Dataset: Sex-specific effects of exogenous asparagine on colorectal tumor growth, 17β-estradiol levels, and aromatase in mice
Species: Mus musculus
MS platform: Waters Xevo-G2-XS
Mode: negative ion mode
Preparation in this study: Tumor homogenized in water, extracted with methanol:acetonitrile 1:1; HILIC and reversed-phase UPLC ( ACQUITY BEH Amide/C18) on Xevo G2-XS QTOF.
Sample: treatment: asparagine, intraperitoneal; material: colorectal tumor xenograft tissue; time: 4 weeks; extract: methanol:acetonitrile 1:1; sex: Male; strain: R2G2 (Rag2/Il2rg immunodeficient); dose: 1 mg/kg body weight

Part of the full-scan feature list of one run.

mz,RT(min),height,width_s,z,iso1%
436.960,5.44,1.6e3,8,-,-
584.937,5.44,1.1e3,7,-,-
352.943,5.45,1.9e3,6,-,-
368.975,5.45,4.0e3,8,-,-
354.959,5.45,1.2e3,8,-,-
204.968,5.46,3.8e3,7,-,-
270.939,5.46,1.5e3,7,-,-
272.955,5.46,1.2e3,8,-,-
358.011,5.48,1.4e3,3,-,-
440.010,5.48,1.3e3,3,-,-
130.049,5.49,2.9e3,2,1,13
162.958,5.49,1.3e3,5,-,-
156.026,5.49,1.8e3,4,-,-
255.229,5.49,1.3e3,8,-,-
334.047,5.49,1.1e3,4,-,-
170.041,5.50,9.5e3,4,1,7
199.067,5.50,2.4e3,3,-,-
276.005,5.50,1.8e3,3,-,-
252.043,5.50,1.1e3,2,-,-
128.032,5.50,1.1e3,4,-,-
135.028,5.52,6.8e3,12,-,-
198.047,5.52,4.1e3,5,-,-
234.046,5.53,3.0e3,4,-,-
327.075,5.53,2.2e3,5,-,-
387.097,5.53,1.8e3,5,-,-
294.066,5.53,1.2e3,6,-,-
241.090,5.54,8.9e3,4,-,-
518.164,5.54,2.0e3,3,-,-
351.098,5.54,1.1e3,4,-,-
88.039,5.54,5.1e3,7,1,7
152.042,5.54,5.0e3,6,-,-
305.093,5.54,4.2e3,4,1,12
589.216,5.54,3.7e3,3,1,29
265.100,5.54,2.5e3,3,1,14
567.231,5.54,1.6e3,3,-,-
605.188,5.54,1.3e3,3,1,20
321.066,5.54,1.1e3,5,-,-
299.087,5.55,4.1e3,3,-,-
187.095,5.55,3.8e3,3,1,13
458.146,5.55,2.7e3,4,1,18
